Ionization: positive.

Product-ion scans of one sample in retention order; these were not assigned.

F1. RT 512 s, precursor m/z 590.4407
590.4456	100.0,
274.2009	51.3,
200.1644	37.8,
554.4185	34.6,
95.0854	26.5,
121.1010	25.4,
109.0646	20.1,
230.1743	18.4,
107.0855	12.1,
119.0850	10.8,
105.0695	10.5,
147.1160	10.3,
93.0695	9.9,
123.0800	9.9,
109.1014	9.7,
81.0698	9.6,
145.1010	9.6,
161.0955	8.6,
536.4047	7.9,
79.0542	7.8,
163.0764	7.8,
113.0596	7.4,
97.0646	7.2,
91.0538	6.8,
135.1156	6.8,
558.3733	6.7,
220.1678	6.6,
95.0490	6.5,
133.1012	6.5,
111.0798	6.5,
135.0793	6.1,
157.1009	6.1,
179.0700	6.1,
151.0749	5.9,
149.0961	5.7,
227.1085	5.6

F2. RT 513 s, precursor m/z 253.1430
253.1426	100.0,
221.1171	38.2,
135.1166	34.3,
175.1116	16.5,
235.1320	15.8,
193.1223	15.0,
149.0959	13.5,
133.1009	13.3,
181.0855	13.3,
161.0959	13.1,
179.1064	11.9,
203.1061	11.1,
107.0853	10.7,
193.0854	9.2,
119.0853	9.1,
147.0804	8.9,
147.1165	8.8,
105.0699	8.8,
207.1372	8.3,
235.1678	8.2,
137.0596	7.6,
95.0855	7.5,
109.0645	7.4,
149.1323	7.2,
121.1010	7.0,
99.0439	6.9,
123.0802	6.9,
109.1009	6.8,
135.0798	6.4,
165.0910	6.2,
137.0959	6.1,
151.1114	5.3,
99.0802	5.3,
179.0697	5.3,
85.0283	5.3,
131.0851	5.2

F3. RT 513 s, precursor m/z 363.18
363.1774	100.0,
345.1683	37.3,
345.2060	34.4,
285.1477	33.3,
331.1523	32.3,
119.0854	31.0,
107.0852	30.0,
157.1012	28.1,
95.0854	25.6,
161.0960	24.0,
173.0959	22.9,
133.1011	22.5,
243.1369	22.5,
299.1635	22.3,
159.1170	22.1,
303.1580	22.0,
121.1011	21.5,
135.0804	21.4,
93.0701	21.3,
183.1163	20.7,
271.1336	20.2,
145.1012	20.0,
211.1128	19.5,
123.0802	19.4,
229.1216	19.3,
197.1319	19.2,
257.1536	19.2,
271.1678	18.9,
105.0696	18.8,
331.1905	18.8,
149.0960	18.8,
225.1268	18.8,
327.1581	18.3,
109.0646	18.2,
185.1319	18.2,
239.1430	18.1

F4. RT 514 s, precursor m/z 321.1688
321.1678	100.0,
303.1581	45.9,
107.0854	41.2,
289.1425	40.1,
243.1374	38.9,
261.1482	33.0,
215.1427	32.6,
302.7131	32.4,
275.1637	31.3,
173.0959	28.6,
135.0803	28.4,
109.0645	28.3,
133.1010	28.3,
201.1273	27.8,
119.0854	27.7,
123.0803	27.6,
257.1533	26.9,
303.1945	26.9,
157.1011	26.2,
171.1171	26.1,
159.1164	26.1,
187.1112	25.0,
93.0698	24.5,
145.1012	24.5,
285.1476	24.4,
161.0963	24.3,
121.1009	24.3,
177.0913	24.0,
105.0697	23.4,
173.1321	23.2,
95.0855	22.9,
229.1215	22.9,
147.1162	22.8,
81.0699	22.6,
109.1011	22.4,
201.0912	21.9

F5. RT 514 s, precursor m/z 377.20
359.1838	100.0,
345.1689	76.6,
135.0804	75.7,
107.0854	70.9,
331.1880	68.0,
95.0854	66.4,
313.1790	63.7,
109.0644	63.4,
133.1010	63.3,
299.1635	63.0,
95.0491	60.7,
159.1167	59.8,
123.0803	58.5,
119.0856	58.4,
327.1580	58.3,
93.0697	55.9,
359.2219	55.0,
145.1009	54.8,
173.0958	52.8,
281.1519	52.7,
173.1325	51.2,
285.1479	51.2,
131.0855	50.0,
105.0700	49.5,
83.0490	49.2,
341.1743	49.1,
81.0697	48.6,
121.1011	48.0,
157.1009	47.9,
189.1270	45.7,
109.1012	45.4,
161.0963	45.4,
267.1373	44.9,
341.2111	43.5,
143.0853	43.1,
229.1221	43.0

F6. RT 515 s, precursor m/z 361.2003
361.1991	100.0,
343.1897	38.8,
145.1010	20.4,
297.1846	18.9,
157.1012	18.7,
93.0697	18.1,
95.0854	17.9,
119.0857	17.4,
171.1167	16.9,
343.1531	16.5,
283.1688	16.5,
329.1744	15.7,
107.0852	15.6,
325.1795	15.5,
109.0646	15.1,
311.1633	15.1,
133.1013	15.1,
81.0698	15.0,
121.1011	15.0,
213.1272	14.6,
269.1529	14.1,
315.1951	14.0,
183.1169	13.8,
173.0961	13.4,
105.0697	13.2,
301.1786	12.7,
121.0646	12.6,
301.1424	12.6,
195.1169	12.5,
209.1326	12.5,
109.1012	12.3,
175.1112	12.3,
135.0801	12.2,
95.0490	12.1,
151.0755	12.1,
131.0853	11.9

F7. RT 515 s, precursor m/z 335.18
335.1840	100.0,
317.1742	42.2,
233.1172	40.9,
303.1584	33.3,
159.1169	30.5,
107.0854	29.3,
145.1012	28.0,
257.1529	25.8,
95.0855	24.4,
109.1012	24.3,
243.1372	23.6,
133.1010	22.9,
81.0700	22.4,
119.0852	22.4,
97.0283	22.1,
121.1009	21.8,
93.0697	21.7,
197.1325	21.5,
187.1113	21.0,
135.0802	20.8,
157.1010	20.5,
201.1270	20.5,
123.0804	20.4,
299.2000	19.7,
109.0647	19.4,
205.1224	19.3,
271.1687	18.8,
171.1165	18.8,
317.2108	18.7,
173.1321	18.4,
173.0957	18.4,
215.1431	17.9,
191.1070	17.9,
105.0698	17.7,
175.1117	17.5,
289.1791	17.2

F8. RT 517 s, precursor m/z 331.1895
331.1880	100.0,
313.1789	17.3,
97.0649	7.9,
271.1693	7.4,
285.1844	7.3,
239.1419	6.5,
145.1008	6.2,
161.0953	5.9,
157.1004	5.8,
107.0854	5.7,
171.1176	5.5,
113.0596	5.5,
109.0647	5.1,
275.1284	5.1,
105.0698	5.0,
169.1012	5.0,
119.0853	4.8,
159.1171	4.8,
313.1425	4.8,
143.0856	4.7,
133.1011	4.7,
295.1676	4.6,
135.0803	4.6,
183.1170	4.6,
173.0955	4.5,
147.0805	4.5,
95.0853	4.5,
257.1534	4.4,
215.1067	4.4,
187.1119	4.4,
267.1740	4.4,
229.1333	4.3,
123.0800	4.3,
211.1111	4.3,
253.1585	4.2,
285.1485	4.2

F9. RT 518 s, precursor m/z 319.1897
319.1894	100.0,
301.1785	54.8,
301.1430	35.5,
171.1165	29.8,
145.1010	28.0,
273.1825	26.1,
259.1328	25.6,
159.1168	24.7,
185.1323	24.4,
283.1688	24.2,
157.1013	23.8,
241.1581	22.6,
119.0853	21.9,
105.0698	21.6,
213.1266	21.3,
93.0698	21.0,
227.1424	20.9,
255.1734	20.8,
95.0854	20.7,
199.1481	20.6,
173.0959	20.0,
173.1319	20.0,
273.1523	19.9,
187.1114	19.9,
107.0852	19.8,
161.0964	19.7,
259.1694	19.6,
185.0961	19.4,
199.1112	18.7,
133.1009	18.2,
123.0802	18.0,
287.1639	17.9,
175.1118	17.7,
217.1222	17.7,
109.0646	17.6,
121.1010	17.6

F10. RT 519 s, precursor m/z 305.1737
305.1736	100.0,
287.1634	55.5,
245.1532	31.4,
107.0854	27.9,
171.1164	26.4,
259.1685	26.2,
185.1322	24.4,
227.1429	24.0,
159.1167	22.5,
157.1009	19.7,
109.0646	19.6,
203.1061	19.4,
185.0958	19.0,
121.1009	18.7,
273.1486	18.4,
109.1009	18.3,
133.1009	18.1,
231.1383	17.9,
119.0856	17.8,
145.1012	16.9,
95.0856	16.5,
149.0960	16.5,
161.0963	16.4,
163.0751	16.2,
105.0695	16.1,
241.1581	16.0,
175.1117	15.7,
187.1117	15.5,
199.1121	15.5,
135.0804	15.1,
131.0851	15.0,
273.1128	14.6,
269.1521	14.5,
113.0596	14.1,
93.0698	13.8,
199.1472	13.7

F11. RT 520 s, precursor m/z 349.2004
349.1999	100.0,
331.1898	62.5,
313.1787	40.8,
107.0855	32.6,
271.1689	31.4,
285.1846	30.7,
257.1534	30.5,
157.1011	30.4,
109.0647	29.9,
171.1162	29.2,
119.0856	29.1,
173.0962	26.9,
135.0801	26.3,
95.0854	26.1,
159.1166	26.1,
149.0957	25.7,
133.1009	25.6,
131.0854	25.5,
93.0697	25.0,
123.0802	25.0,
303.1948	24.6,
271.1332	24.1,
109.1007	24.0,
161.0956	23.9,
229.1210	23.2,
299.1632	23.0,
317.1750	23.0,
289.1788	22.9,
201.1265	22.7,
159.0804	22.3,
105.0700	21.8,
113.0593	21.7,
331.1520	21.7,
183.1159	21.6,
83.0492	21.3,
81.0697	21.3

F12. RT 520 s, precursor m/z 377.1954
377.1932	100.0,
345.1688	36.3,
107.0853	36.0,
359.1821	31.8,
299.1633	30.4,
121.1010	27.7,
149.0959	25.7,
119.0854	25.3,
145.1010	24.7,
331.1887	24.7,
81.0700	24.6,
157.1007	24.4,
93.0699	24.3,
123.0804	24.0,
239.1421	23.7,
133.1012	23.5,
95.0852	23.2,
109.0643	22.6,
105.0697	22.3,
109.1010	22.1,
257.1528	22.0,
135.0802	21.6,
197.1326	21.1,
341.1739	20.9,
147.0801	20.9,
313.1784	20.7,
201.1270	20.5,
143.0854	20.2,
271.1685	19.8,
225.1268	19.6,
159.1167	19.4,
281.1530	18.9,
173.0958	18.8,
285.1841	18.7,
171.1168	18.7,
327.1586	18.5

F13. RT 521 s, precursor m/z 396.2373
83.0491	100.0,
165.0908	88.2,
95.0490	51.7,
139.1115	42.7,
179.1427	33.3,
95.0854	32.2,
121.1011	29.8,
378.2275	22.8,
93.0698	18.9,
107.0854	18.8,
137.0957	18.7,
123.0803	17.8,
361.2003	17.2,
396.2356	14.8,
347.1850	14.6,
143.0703	13.6,
163.1115	12.7,
360.2163	12.2,
329.1737	11.9,
115.0752	11.7,
109.0646	11.1,
379.2144	10.7,
361.1629	10.6,
119.0856	10.6,
140.1069	10.2,
343.1905	9.1,
97.0646	9.0,
81.0701	8.9,
105.0696	8.9,
161.0959	8.9,
301.1781	8.5,
157.1010	8.2,
133.1011	7.9,
219.1013	7.8,
109.1008	7.6,
156.1384	7.6

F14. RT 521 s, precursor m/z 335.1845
335.1837	100.0,
303.1582	52.7,
317.1739	42.7,
257.1534	34.3,
159.1167	27.3,
119.0854	26.3,
107.0856	25.1,
317.2103	24.9,
271.1692	24.6,
243.1380	22.6,
145.1009	21.9,
135.0800	21.7,
133.1008	21.5,
175.1116	21.4,
275.1641	21.1,
285.1482	21.0,
289.1792	21.0,
187.1118	20.9,
299.1996	20.3,
183.1161	20.2,
299.1631	19.9,
201.1267	19.2,
157.1003	19.2,
95.0853	19.1,
109.0644	19.0,
95.0490	19.0,
81.0698	18.9,
93.0698	18.7,
171.1170	18.2,
131.0852	18.0,
105.0696	17.9,
109.1008	17.7,
173.1318	17.7,
121.1015	17.1,
197.1320	16.9,
229.1235	16.8

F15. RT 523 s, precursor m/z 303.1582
303.1581	100.0,
245.1167	54.2,
203.1064	20.8,
285.1480	16.8,
243.1372	16.3,
201.0909	13.9,
261.1479	13.1,
227.1064	11.3,
202.0984	10.3,
257.1529	10.2,
285.1842	9.9,
161.0960	9.4,
107.0855	9.3,
125.0959	9.1,
157.1008	8.1,
119.0852	7.5,
83.0855	7.3,
111.0439	7.0,
131.0853	6.9,
109.0647	6.9,
173.0963	6.9,
83.0491	6.7,
225.1275	6.7,
183.1166	6.4,
145.1005	6.4,
171.1163	6.3,
175.1115	6.2,
201.1270	6.1,
133.1013	5.7,
93.0697	5.4,
199.1122	5.4,
239.1438	5.2,
159.1168	5.2,
123.0800	5.1,
215.1076	5.1,
105.0698	5.1

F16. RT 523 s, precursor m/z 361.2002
361.1991	100.0,
343.1904	20.9,
119.0854	18.2,
107.0854	17.2,
329.1715	16.2,
159.1161	15.6,
133.1011	14.4,
161.0961	14.4,
283.1687	14.3,
329.1412	14.0,
315.1946	14.0,
269.1531	13.9,
109.0645	13.8,
131.0855	13.5,
171.1170	12.7,
95.0854	12.6,
105.0699	12.6,
301.1797	12.4,
297.1837	12.4,
157.1013	12.4,
187.1112	11.5,
83.0492	11.2,
173.0960	11.1,
159.0802	10.9,
343.1534	10.9,
203.1066	10.3,
311.1633	10.2,
127.0388	10.2,
145.1010	10.1,
81.0698	10.1,
175.1113	10.0,
123.0804	10.0,
147.0804	9.9,
185.0960	9.9,
227.1431	9.8,
143.0856	9.5

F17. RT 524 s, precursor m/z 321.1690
321.1672	100.0,
303.1579	32.1,
243.1374	23.7,
159.1166	22.7,
261.1484	22.3,
289.1425	21.9,
133.1010	21.6,
145.1012	21.5,
229.1221	21.5,
107.0854	21.2,
201.1270	21.0,
119.0853	20.6,
303.1941	20.4,
187.1115	19.7,
173.0962	19.0,
105.0696	18.5,
121.1011	18.3,
173.1320	18.2,
135.0799	17.5,
275.1642	17.5,
151.0751	16.9,
93.0697	16.6,
109.0647	16.3,
257.1532	16.1,
109.1008	16.0,
123.0803	15.9,
285.1842	15.7,
157.1010	15.4,
302.7121	14.6,
169.1008	14.4,
149.0960	14.0,
171.1169	13.7,
285.1481	13.7,
219.1371	13.6,
183.1163	13.6,
83.0490	13.6

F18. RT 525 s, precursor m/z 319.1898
319.1892	100.0,
301.1789	66.9,
287.1634	45.3,
165.0908	40.7,
273.1845	33.4,
145.1010	31.5,
227.1427	28.6,
171.1166	28.3,
283.1687	28.2,
119.0855	26.9,
259.1323	25.3,
199.1117	25.1,
107.0852	24.9,
133.1008	23.9,
109.1009	23.8,
259.1683	23.8,
121.1009	23.5,
301.1434	23.5,
185.1323	23.3,
157.1009	23.3,
245.1535	22.9,
159.1163	22.8,
241.1587	21.8,
185.0958	20.9,
173.0961	20.9,
81.0699	20.4,
175.1115	20.4,
209.1329	20.3,
149.0957	20.3,
135.0803	19.8,
255.1747	19.2,
95.0857	19.1,
201.1268	19.1,
213.1275	19.0,
83.0491	18.9,
105.0698	18.9

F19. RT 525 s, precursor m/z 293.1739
293.1732	100.0,
275.1636	91.7,
233.1528	53.9,
261.1482	52.8,
119.0852	43.5,
201.1267	43.1,
173.0961	42.9,
187.1113	42.9,
173.1321	41.9,
159.1167	41.0,
133.1009	39.4,
257.1529	39.3,
107.0853	39.3,
215.1427	39.2,
81.0699	38.6,
95.0854	38.5,
149.0958	38.4,
247.1693	37.9,
145.1010	37.0,
233.1167	34.0,
93.0697	32.2,
105.0695	32.0,
215.1066	31.8,
109.0644	31.3,
275.1283	30.9,
131.0849	30.7,
201.0904	30.7,
109.1011	29.6,
95.0490	29.2,
157.1006	29.0,
123.0802	28.5,
135.0799	28.4,
175.1115	27.9,
161.0955	27.9,
159.0800	27.4,
147.1161	27.1

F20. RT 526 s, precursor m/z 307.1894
307.1887	100.0,
289.1791	65.6,
109.0646	43.1,
145.1010	41.6,
187.1115	40.5,
119.0853	39.6,
121.1010	37.8,
275.1273	37.0,
271.1686	36.1,
159.1165	35.7,
229.1223	34.8,
247.1323	34.2,
133.1010	33.9,
173.0958	33.2,
215.1071	32.1,
289.1433	30.0,
233.1163	29.8,
149.0958	29.4,
201.1273	29.2,
233.1526	28.9,
95.0853	28.8,
163.1111	28.0,
81.0700	27.3,
175.1113	27.0,
215.1425	26.9,
105.0695	26.3,
261.1837	26.1,
161.0957	25.7,
177.0907	25.6,
107.0852	25.5,
189.1266	25.5,
93.0697	25.4,
243.1738	25.4,
109.1008	25.0,
261.1482	25.0,
243.1383	24.7

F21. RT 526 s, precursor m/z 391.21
149.0231	100.0,
391.2094	91.1,
373.1995	20.6,
81.0701	18.8,
107.0852	18.1,
359.1852	17.2,
135.0801	17.2,
93.0695	16.5,
121.1012	16.3,
171.1167	16.1,
145.1011	15.8,
175.0750	15.7,
105.0696	14.2,
173.0957	14.1,
157.1009	13.8,
95.0489	13.6,
95.0854	13.4,
119.0854	13.0,
149.0958	12.8,
123.0803	12.8,
91.0541	12.6,
177.0908	12.3,
179.1066	12.2,
109.1010	12.1,
109.0646	12.0,
161.0959	11.9,
131.0854	11.8,
183.1171	11.3,
133.1010	11.3,
147.1169	10.9,
85.0647	10.7,
189.1267	10.7,
137.0957	10.7,
327.1950	10.4,
147.0802	10.0,
229.1216	9.9

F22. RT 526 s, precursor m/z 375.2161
375.2155	100.0,
357.2063	29.1,
119.0855	25.0,
159.1162	23.0,
107.0853	22.7,
357.1674	22.0,
145.1013	20.4,
91.0539	19.5,
173.0958	19.1,
135.0801	19.0,
93.0697	18.8,
105.0697	18.7,
109.0646	18.5,
161.0959	18.2,
157.1013	17.9,
95.0854	17.7,
147.1165	17.5,
131.0853	17.0,
183.1165	16.7,
329.1717	16.6,
123.0803	16.5,
133.1011	16.3,
109.1011	16.3,
187.1116	15.9,
269.1528	15.8,
297.1843	15.7,
213.1271	15.6,
143.0852	15.1,
159.0805	15.1,
343.1522	14.9,
311.1620	14.8,
297.1478	14.8,
149.0961	14.8,
171.1165	14.8,
283.1686	14.6,
81.0698	14.1

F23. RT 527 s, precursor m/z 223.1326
191.1064	100.0,
223.1324	51.2,
149.0959	26.5,
163.1115	20.7,
145.1010	8.9,
121.1010	7.4,
205.1217	6.5,
173.0962	6.5,
107.0854	5.9,
139.0752	5.7,
93.0696	4.8,
135.0801	4.7,
119.0853	4.7,
135.1164	4.5,
131.0855	4.5,
176.0831	4.3,
163.0754	4.0,
159.1166	4.0,
177.1270	3.9,
109.0647	3.5,
123.0801	3.5,
181.1221	3.4,
105.0695	3.2,
95.0854	3.1,
121.0646	3.1,
81.0699	2.8,
167.0702	2.7,
125.0959	2.5,
148.0876	2.4,
165.0910	2.3,
147.0804	2.2,
177.0911	2.2,
97.0649	2.2,
133.1011	2.1,
137.0960	2.1

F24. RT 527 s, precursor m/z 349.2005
349.2000	100.0,
331.1895	41.2,
257.1535	34.6,
285.1842	30.8,
313.1791	26.6,
271.1689	25.4,
107.0854	22.5,
187.1118	21.2,
95.0854	20.6,
135.0803	20.0,
203.1068	19.9,
173.0959	19.7,
157.1009	19.6,
229.1221	19.5,
93.0698	19.4,
303.1943	18.3,
171.1166	18.2,
159.1169	18.2,
119.0852	18.1,
133.1010	18.0,
81.0699	17.7,
121.1009	17.1,
105.0698	16.9,
109.0648	16.4,
147.0804	16.4,
197.1316	16.3,
201.1273	16.2,
109.1010	15.9,
175.1115	15.8,
243.1393	15.7,
163.1120	15.1,
317.1765	15.0,
211.1485	14.9,
123.0801	14.8,
299.1635	14.6,
131.0849	14.6

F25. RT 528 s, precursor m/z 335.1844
335.1833	100.0,
317.1737	58.2,
257.1530	45.7,
303.1581	41.9,
109.1012	39.7,
107.0854	37.3,
317.2104	37.2,
289.1786	35.3,
133.1012	35.1,
119.0855	33.2,
95.0854	33.2,
159.1165	33.1,
285.1480	31.3,
145.1009	31.1,
93.0698	30.4,
187.1111	30.2,
121.1010	29.7,
299.1631	28.9,
157.1009	27.3,
105.0694	27.2,
173.0952	26.5,
81.0699	26.0,
175.1118	25.9,
131.0854	25.2,
109.0647	25.0,
299.1995	24.9,
243.1372	24.7,
161.0954	24.6,
137.0959	24.4,
275.1638	24.3,
173.1328	23.6,
171.1169	23.3,
201.1276	23.1,
147.1168	22.7,
215.1434	22.7,
149.0956	22.4

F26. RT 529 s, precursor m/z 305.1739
305.1730	100.0,
287.1632	54.3,
259.1690	28.4,
245.1536	24.6,
157.1009	23.6,
171.1168	23.0,
109.0646	23.0,
227.1430	20.6,
107.0852	20.6,
145.1008	20.6,
287.1993	20.2,
175.1115	19.1,
133.1010	17.1,
213.1279	17.0,
121.1011	16.8,
241.1582	16.6,
135.0802	16.4,
143.0852	16.1,
199.1116	15.9,
185.1324	15.3,
161.0963	15.3,
203.1064	14.8,
149.0955	14.7,
123.0801	14.7,
131.0852	14.5,
173.1325	14.4,
119.0853	14.4,
199.1478	13.9,
105.0699	13.9,
245.1169	13.9,
109.1011	13.8,
159.1167	13.6,
187.1114	13.5,
81.0700	13.5,
95.0855	13.3,
151.0755	13.1

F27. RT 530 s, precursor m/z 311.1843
129.0544	100.0,
101.0596	88.6,
279.1581	48.1,
261.1480	44.3,
233.1532	42.1,
109.0647	33.8,
251.1638	21.5,
165.1272	21.2,
191.1063	14.4,
95.0855	11.1,
205.0850	9.9,
81.0697	9.4,
219.1014	9.4,
159.1170	9.2,
123.0802	9.0,
107.0855	8.8,
223.0948	8.8,
173.0962	8.6,
135.0799	8.5,
93.0697	8.1,
177.0909	7.9,
145.1010	7.9,
147.1167	7.6,
251.1259	7.5,
95.0491	6.9,
237.1084	6.8,
293.1752	6.7,
233.1182	6.6,
161.0963	6.6,
158.1176	6.5,
119.0855	6.4,
181.0853	6.4,
159.0806	6.3,
201.0907	6.3,
133.1012	6.3,
173.1324	6.3

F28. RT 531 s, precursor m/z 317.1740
317.1731	100.0,
299.1632	29.2,
271.1688	28.2,
257.1535	20.5,
157.1014	20.4,
239.1429	19.1,
105.0696	18.6,
145.1012	18.4,
119.0850	18.2,
107.0854	15.4,
171.1168	15.3,
243.1372	15.0,
285.1484	14.8,
159.1167	14.6,
299.1990	14.3,
197.1324	14.1,
93.0699	14.0,
161.0956	13.7,
109.0645	13.6,
131.0854	13.6,
281.1530	13.0,
133.1008	12.5,
81.0699	12.3,
95.0853	12.3,
164.0706	11.9,
147.0802	11.7,
201.1270	11.5,
121.1009	11.3,
173.0960	11.2,
215.1066	11.2,
253.1585	10.8,
189.1272	10.8,
169.1011	10.5,
180.0654	10.4,
299.1270	10.4,
187.1116	10.1

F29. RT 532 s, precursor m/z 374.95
301.8989	100.0,
222.9812	27.6,
220.9832	27.4,
374.9522	8.6,
357.2083	2.3,
145.1006	2.2,
119.0854	2.1

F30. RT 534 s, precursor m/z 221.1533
221.1532	100.0,
189.1271	48.2,
161.1322	45.9,
119.0854	30.5,
121.1010	28.3,
179.1063	25.5,
171.1165	23.2,
147.0803	22.9,
133.1009	20.7,
135.1167	20.5,
161.0959	19.4,
147.1168	18.7,
105.0697	15.1,
163.1115	14.6,
149.0960	12.9,
165.0545	12.5,
175.1118	9.8,
189.0913	9.1,
203.1067	9.1,
203.1430	8.4,
143.0853	8.4,
83.0491	8.3,
135.0803	8.3,
137.0962	7.9,
165.0910	7.4,
109.0648	7.3,
107.0854	7.3,
93.0697	6.9,
91.0541	6.9,
133.0647	6.6,
145.1012	6.5,
156.0933	6.0,
123.0798	5.2,
81.0699	5.1,
137.0596	5.0,
174.1033	4.9
